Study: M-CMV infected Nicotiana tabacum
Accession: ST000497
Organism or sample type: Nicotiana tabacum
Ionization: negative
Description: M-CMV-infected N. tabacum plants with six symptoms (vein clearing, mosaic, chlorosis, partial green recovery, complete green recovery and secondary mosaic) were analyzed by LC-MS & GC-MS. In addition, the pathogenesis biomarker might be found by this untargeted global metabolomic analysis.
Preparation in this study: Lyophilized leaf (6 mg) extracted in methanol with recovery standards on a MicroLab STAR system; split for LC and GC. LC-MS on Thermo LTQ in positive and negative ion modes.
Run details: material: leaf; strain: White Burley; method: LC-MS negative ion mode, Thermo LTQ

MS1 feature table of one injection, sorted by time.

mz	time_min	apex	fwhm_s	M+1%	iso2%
278.6	2.45	1.1e3	3	-	-
307.1	2.45	1.1e3	3	-	-
363.2	2.45	1.0e3	3	40	-
258.9	2.45	8.5e2	6	-	-
487.2	2.45	7.2e2	4	-	-
240.1	2.45	7.0e2	4	-	-
298.1	2.46	3.3e3	2	-	-
819.1	2.46	2.1e3	2	-	-
486.2	2.46	1.3e3	4	-	-
344.3	2.46	1.1e3	3	-	-
301.2	2.46	8.4e2	2	-	-
399.2	2.46	8.2e2	3	-	-
383.3	2.46	7.8e2	6	-	-
382.3	2.46	6.6e2	5	-	-
297.3	2.47	1.6e3	6	-	-
420.3	2.47	7.4e2	4	-	-
327.1	2.48	7.5e2	14	-	-
397.2	2.49	1.1e3	3	-	-
509.1	2.49	6.9e2	3	-	-
403.2	2.49	6.7e2	6	-	-
222.1	2.50	1.6e3	4	-	-
431.1	2.50	1.1e3	3	-	-
375.2	2.50	1.0e3	6	-	-
414.2	2.50	6.9e2	5	-	-
514.4	2.50	6.9e2	4	-	-
349.1	2.50	3.9e3	2	-	-
206.3	2.50	1.4e3	3	-	-
391.2	2.50	8.4e2	7	-	-
417.3	2.51	2.7e3	3	27	-
416.4	2.51	1.2e3	6	-	-
450.7	2.51	1.1e3	2	-	-
373.1	2.51	9.4e2	4	-	-
654.5	2.52	1.0e3	3	-	-
325.2	2.52	8.8e2	9	-	-
236.1	2.52	8.5e2	8	-	-
298.5	2.52	7.4e2	3	-	-
521.1	2.53	4.7e3	3	21	16
416.0	2.53	1.0e3	4	-	-
481.3	2.53	7.4e2	2	31	-
191.0	2.54	5.1e3	2	-	-
356.1	2.54	2.0e3	2	-	-
244.9	2.54	1.2e3	18	-	-
423.3	2.54	8.6e2	7	-	-
282.3	2.54	7.1e2	12	-	-
567.2	2.55	9.8e2	2	-	-
345.0	2.55	6.6e2	6	-	-
261.1	2.56	2.7e3	2	-	-
344.2	2.56	1.3e3	2	-	-
490.1	2.56	6.9e2	7	-	-
367.1	2.57	2.3e3	2	-	-
433.3	2.57	1.5e3	2	-	-
397.2	2.57	1.4e3	4	-	-
368.2	2.57	1.1e3	2	-	-
317.5	2.57	9.6e2	5	-	-
258.9	2.57	9.1e2	10	-	-
458.3	2.57	6.8e2	8	-	-
250.3	2.58	2.2e3	7	-	-
365.3	2.58	2.2e3	3	-	-
178.2	2.58	2.0e3	2	-	-
361.2	2.58	1.9e3	2	27	-
714.3	2.58	1.8e3	4	-	-
320.3	2.58	1.0e3	2	-	-
366.4	2.58	9.2e2	7	-	-
426.9	2.58	7.4e2	4	-	-
146.0	2.58	5.3e3	45	-	-
206.3	2.58	1.4e3	4	-	-
469.3	2.58	1.1e3	3	39	-
475.3	2.58	9.1e2	3	-	-
488.9	2.58	7.9e2	2	-	-
357.1	2.58	7.1e2	6	-	-
499.4	2.59	2.4e3	2	43	17
266.6	2.59	1.2e3	6	-	-
219.1	2.60	2.5e3	5	-	-
232.1	2.60	1.4e3	10	-	-
292.2	2.60	8.7e2	9	-	-
349.1	2.60	6.8e2	8	-	-
358.2	2.60	6.7e2	5	-	-
405.0	2.61	4.0e3	2	-	-
387.0	2.61	8.9e2	6	-	-
211.1	2.62	1.8e3	5	-	-
403.2	2.62	1.0e3	3	-	-
521.2	2.62	8.5e2	3	-	-
390.2	2.62	6.9e2	4	-	-
215.1	2.63	2.1e3	3	-	-
214.2	2.63	2.5e3	4	-	-
553.3	2.63	9.9e2	3	-	-
567.4	2.63	8.2e2	2	58	-
364.2	2.63	6.6e2	3	-	-
371.2	2.64	5.1e3	2	18	-
111.1	2.64	2.0e3	7	-	-
86.2	2.64	1.7e3	28	-	-
265.2	2.64	1.5e3	2	-	-
429.1	2.64	7.6e2	5	-	-
459.6	2.64	7.1e2	3	-	-
252.0	2.65	1.7e3	2	-	-
239.1	2.65	1.4e3	3	-	-
228.2	2.65	1.2e3	16	-	-
191.0	2.66	3.1e3	3	-	-
463.3	2.66	1.5e3	3	40	-
311.1	2.66	1.1e3	3	-	-
356.1	2.66	8.7e2	3	-	-
539.4	2.66	8.5e2	3	-	-
375.3	2.66	8.4e2	2	-	-
354.2	2.66	7.7e2	5	-	-
337.3	2.66	6.6e2	5	-	-
301.2	2.67	1.3e3	4	-	-
435.2	2.67	1.2e3	3	40	-
523.4	2.67	7.6e2	2	-	-
250.9	2.67	1.8e3	5	-	-
243.1	2.67	1.6e3	3	-	-
335.2	2.67	9.7e2	4	-	-
370.7	2.67	8.8e2	4	-	-
365.1	2.68	2.3e3	2	-	-
467.3	2.68	1.7e3	2	-	-
481.3	2.68	1.3e3	2	-	-
372.8	2.68	7.8e2	4	-	-
562.9	2.68	7.7e2	4	-	-
258.3	2.68	6.7e2	4	-	-
431.2	2.69	2.5e3	2	25	-
341.0	2.69	2.3e3	2	-	-
417.3	2.69	1.3e3	6	-	-
357.2	2.69	8.8e2	3	-	-
226.1	2.69	8.7e2	11	-	-
407.1	2.70	1.7e3	2	-	-
465.3	2.70	8.2e2	2	-	-
235.1	2.71	3.4e3	2	-	-
517.1	2.71	1.1e3	2	-	-
206.2	2.71	8.0e2	4	-	-
317.3	2.71	7.1e2	6	-	-
305.1	2.72	3.1e3	2	-	-
415.1	2.72	2.1e3	2	28	-
619.0	2.72	1.8e3	2	-	-
690.9	2.72	9.3e2	5	-	-
356.9	2.72	7.9e2	4	-	-
520.4	2.72	7.8e2	2	-	-
192.2	2.72	1.7e3	2	-	-
271.2	2.72	1.3e3	2	-	-
345.1	2.72	1.2e3	3	-	-
479.1	2.72	7.6e2	5	-	-
460.4	2.73	1.4e3	2	-	-
495.2	2.73	1.1e3	6	-	-
388.7	2.73	9.8e2	5	-	-
458.4	2.73	9.4e2	5	42	-
324.1	2.73	7.2e2	2	-	-
365.3	2.74	1.2e3	2	-	-
314.5	2.74	7.4e2	4	-	-
246.3	2.74	7.1e2	11	-	-
367.2	2.75	4.1e3	2	22	-
341.0	2.75	1.4e3	2	-	-
282.3	2.75	7.4e2	2	-	-
243.1	2.76	2.5e3	2	-	-
222.2	2.76	2.4e3	12	-	-
236.3	2.76	2.3e3	2	-	-
488.9	2.76	9.9e2	4	-	-
359.0	2.76	8.9e2	4	-	-
317.5	2.76	7.6e2	3	-	-
160.2	2.76	1.7e3	9	-	-
389.1	2.76	1.7e3	6	41	-
837.4	2.76	6.7e2	3	-	-
347.1	2.77	2.0e3	2	36	25
291.2	2.77	1.5e3	2	-	-
266.9	2.77	1.1e3	13	-	-
350.4	2.77	9.3e2	4	-	-
535.3	2.77	8.7e2	3	51	-
278.4	2.77	7.6e2	2	-	-
501.0	2.78	1.6e3	2	-	-
189.1	2.78	1.3e3	33	-	-
486.4	2.78	7.1e2	2	-	-
441.2	2.79	1.3e3	2	-	-
405.1	2.79	1.1e3	2	-	-
303.1	2.79	1.1e3	2	-	-
319.7	2.79	7.2e2	7	-	-
395.1	2.80	1.1e3	2	-	-
315.1	2.80	1.1e3	5	-	-
549.2	2.80	1.0e3	4	-	-
278.9	2.81	1.3e3	8	-	-
287.0	2.81	8.6e2	7	-	-
696.9	2.81	4.1e3	2	43	-
282.7	2.81	1.3e3	6	-	-
595.4	2.81	1.1e3	3	-	-
264.3	2.81	1.1e3	9	-	-
632.4	2.81	8.3e2	2	-	-
358.4	2.81	7.7e2	2	-	-
720.3	2.81	7.3e2	2	-	-
224.3	2.81	6.8e2	4	-	-
449.0	2.81	6.6e2	4	-	-
366.5	2.82	8.9e2	5	-	-
675.3	2.82	7.4e2	4	62	-
398.2	2.82	7.0e2	4	-	-
370.3	2.82	6.8e2	9	-	-
485.7	2.82	6.6e2	7	-	-
228.9	2.83	1.9e3	16	-	-
329.1	2.83	1.7e3	3	-	-
250.9	2.83	1.5e3	10	-	-
515.0	2.83	1.1e3	3	-	-
396.9	2.83	7.1e2	2	-	-
406.4	2.83	6.9e2	4	-	-
277.2	2.83	6.8e2	11	-	-
324.6	2.83	6.7e2	7	-	-
367.2	2.84	1.4e3	3	-	-
217.0	2.84	7.9e2	6	-	-
537.1	2.84	7.8e2	3	-	-
547.0	2.84	6.8e2	5	-	-
331.1	2.84	6.6e2	8	-	-
453.3	2.85	1.5e3	2	-	-
425.2	2.85	1.1e3	5	34	-
390.4	2.85	8.7e2	9	-	-
414.4	2.85	8.0e2	8	-	-
372.3	2.85	7.9e2	10	-	-
376.8	2.85	6.6e2	3	-	-
389.1	2.85	1.6e3	5	-	-
202.3	2.85	1.3e3	3	-	-
244.5	2.85	1.2e3	3	-	-
156.1	2.85	1.2e3	43	-	-
395.1	2.85	1.2e3	2	-	-
266.3	2.85	8.9e2	7	-	-
265.1	2.85	7.0e2	6	-	-
263.0	2.86	2.9e3	2	-	-
373.2	2.86	9.9e2	8	-	-
258.2	2.86	7.6e2	7	-	-
303.2	2.87	2.5e3	2	23	-
472.3	2.87	1.6e3	3	-	-
473.1	2.87	1.3e3	2	-	-
247.1	2.87	1.2e3	5	-	-
479.3	2.87	1.2e3	2	-	-
272.9	2.87	1.2e3	5	-	-
807.3	2.87	1.1e3	3	52	-
313.1	2.87	9.3e2	2	-	-
499.1	2.88	1.2e3	2	35	-
413.2	2.88	7.4e2	3	-	-
836.9	2.89	1.5e3	3	-	-
515.4	2.89	8.8e2	2	49	-
408.8	2.89	6.6e2	3	-	-
387.1	2.89	4.8e3	4	-	-
431.3	2.89	1.7e3	3	-	-
430.4	2.89	1.2e3	2	-	-
466.3	2.89	9.3e2	2	-	-
714.4	2.89	8.1e2	4	-	-
392.5	2.89	6.9e2	5	-	-
299.2	2.90	1.4e3	3	-	-
371.2	2.90	1.1e3	2	-	-
290.5	2.90	7.8e2	3	-	-
477.2	2.90	7.4e2	4	-	-
379.2	2.92	4.8e3	2	19	-
333.0	2.92	2.1e3	2	-	-
462.4	2.92	1.6e3	3	-	-
329.3	2.92	1.4e3	2	-	-
563.2	2.92	8.8e2	2	-	-
243.4	2.93	3.1e3	2	-	-
285.1	2.93	1.7e3	2	-	-
388.2	2.93	1.7e3	4	-	-
493.4	2.93	1.4e3	3	-	-
825.1	2.93	1.3e3	2	-	-
580.2	2.93	9.5e2	3	-	-
858.3	2.93	8.2e2	3	-	-
298.1	2.93	8.1e2	5	-	-
296.2	2.93	7.4e2	6	-	-
233.9	2.93	5.3e3	2	-	-
261.0	2.93	5.2e3	2	-	-
622.2	2.93	3.4e3	2	23	21
437.2	2.93	3.4e3	2	-	-
261.8	2.93	2.7e3	2	-	-
638.2	2.93	2.7e3	2	45	-
359.3	2.93	2.1e3	4	28	-
385.2	2.93	2.0e3	4	-	-
843.0	2.93	1.9e3	3	-	-
496.3	2.93	1.8e3	3	35	-
504.0	2.93	1.2e3	2	-	-
384.2	2.93	1.1e3	5	-	-
494.7	2.93	1.0e3	2	-	-
642.3	2.93	9.8e2	3	-	-
482.3	2.93	7.6e2	4	-	-
853.2	2.93	7.5e2	5	-	-
602.1	2.94	5.3e3	2	15	-
821.1	2.94	4.7e3	2	40	-
236.0	2.94	4.6e3	2	-	-
284.1	2.94	4.6e3	3	-	-
819.1	2.94	4.5e3	2	69	-
245.9	2.94	3.7e3	2	-	-
363.2	2.94	1.4e3	2	-	-
839.1	2.94	9.4e2	5	-	-
678.1	2.94	9.3e2	3	-	-
364.3	2.94	8.7e2	2	-	-
454.3	2.94	8.2e2	4	-	-
464.2	2.94	8.2e2	4	-	-
860.9	2.94	6.6e2	4	-	-
470.0	2.95	4.0e3	2	23	-
175.1	2.95	3.2e3	2	-	-
439.1	2.95	2.4e3	4	30	25
451.2	2.95	2.4e3	2	-	-
841.2	2.95	2.0e3	3	33	-
378.1	2.95	1.6e3	4	-	-
305.2	2.95	1.5e3	7	-	-
887.1	2.95	1.3e3	4	-	-
286.3	2.95	1.2e3	3	-	-
377.3	2.95	1.1e3	5	-	-
453.2	2.95	1.1e3	1	-	-
386.2	2.95	9.9e2	2	-	-
455.1	2.95	9.6e2	4	-	-
258.1	2.95	9.4e2	3	-	-
238.1	2.95	9.1e2	6	-	-
343.2	2.95	9.0e2	4	-	-
693.4	2.95	8.1e2	3	68	-
511.2	2.95	7.6e2	2	51	-
463.2	2.95	7.5e2	9	-	-
348.3	2.95	7.3e2	6	-	-
542.3	2.95	7.0e2	6	-	-
323.2	2.95	6.9e2	3	-	-
216.1	2.95	2.5e3	2	-	-
347.2	2.95	1.9e3	3	-	-
330.0	2.95	1.2e3	5	-	-
272.1	2.95	1.1e3	9	-	-
361.3	2.95	9.8e2	3	-	-
312.5	2.95	9.0e2	6	-	-
322.1	2.95	8.3e2	3	-	-
467.2	2.95	8.2e2	7	-	-
349.2	2.95	7.8e2	5	-	-
265.2	2.95	6.6e2	5	-	-
702.3	2.96	5.8e3	2	29	-
551.4	2.97	9.9e2	2	-	-
350.7	2.97	6.8e2	3	-	-
489.1	2.97	6.8e2	5	-	-
518.9	2.99	1.3e3	3	-	-
379.3	2.99	1.2e3	2	-	-
427.1	2.99	1.1e3	2	44	-
303.2	2.99	1.1e3	5	-	-
381.3	2.99	8.0e2	3	-	-
491.3	2.99	7.6e2	4	-	-
351.3	2.99	7.3e2	3	-	-
855.3	3.00	4.0e3	3	43	-
293.1	3.00	2.6e3	2	17	-
479.2	3.00	1.1e3	4	-	-
659.4	3.00	8.4e2	3	68	-
391.0	3.00	7.7e2	13	-	-
704.3	3.00	7.5e2	2	-	-
695.2	3.00	7.3e2	3	-	-
583.4	3.00	6.7e2	5	-	-
593.4	3.00	1.6e3	3	41	-
555.1	3.00	9.1e2	3	-	-
692.3	3.00	8.2e2	4	-	-
317.4	3.01	9.2e2	10	-	-
367.0	3.01	8.3e2	2	-	-
291.2	3.01	7.4e2	14	-	-
250.2	3.02	2.1e3	3	-	-
855.5	3.02	1.0e3	2	-	-
280.7	3.02	1.0e3	2	-	-
272.3	3.02	1.0e3	5	-	-
220.1	3.02	6.8e2	5	-	-
340.8	3.03	2.1e3	3	-	-
160.4	3.03	2.0e3	2	-	-
887.3	3.03	1.3e3	2	48	-
264.9	3.03	7.5e2	9	-	-
212.0	3.03	7.0e2	4	-	-
635.4	3.03	6.8e2	4	-	-
177.0	3.04	3.2e3	34	-	-
477.3	3.04	1.9e3	3	45	-
716.3	3.04	1.6e3	2	-	-
375.0	3.04	3.6e3	2	21	-
205.0	3.04	2.3e3	4	-	-
413.2	3.04	1.4e3	3	-	-
341.2	3.04	1.3e3	4	-	-
397.2	3.04	1.1e3	4	-	-
273.0	3.04	8.5e2	8	-	-
462.6	3.04	7.1e2	7	-	-
357.2	3.05	2.3e3	3	29	-
481.3	3.05	6.7e2	6	-	-
700.4	3.06	1.1e3	2	-	-
206.2	3.06	1.1e3	4	-	-
404.2	3.06	9.1e2	5	-	-
403.3	3.07	4.7e3	4	26	-
485.3	3.07	3.9e3	3	30	-
372.3	3.07	1.3e3	3	-	-
248.2	3.07	6.9e2	4	-	-
551.4	3.08	2.1e3	2	50	-
350.2	3.08	1.4e3	3	-	-
384.5	3.08	1.4e3	3	-	-
448.3	3.08	1.2e3	2	-	-
236.2	3.08	1.2e3	4	-	-
619.2	3.08	6.8e2	5	-	-
484.4	3.08	6.8e2	7	-	-
445.2	3.09	2.8e3	3	28	29
315.0	3.09	1.4e3	7	-	-
716.3	3.09	1.4e3	2	-	-
725.3	3.09	1.0e3	2	-	-
263.1	3.09	8.6e2	4	-	-
708.2	3.09	7.6e2	2	-	-
407.1	3.09	6.9e2	6	-	-
349.0	3.09	6.8e2	4	-	-
641.5	3.09	6.7e2	3	50	-
702.3	3.10	5.2e3	2	42	11
415.3	3.10	9.8e2	3	-	-
724.2	3.10	9.3e2	4	-	-
342.8	3.10	7.6e2	3	-	-
236.7	3.11	2.2e3	15	-	-
437.3	3.11	1.0e3	4	-	-
351.0	3.11	9.9e2	3	-	-
417.3	3.11	9.7e2	12	-	-
258.9	3.11	9.5e2	7	-	-
212.3	3.11	7.7e2	5	-	-
178.1	3.12	1.5e3	3	-	-
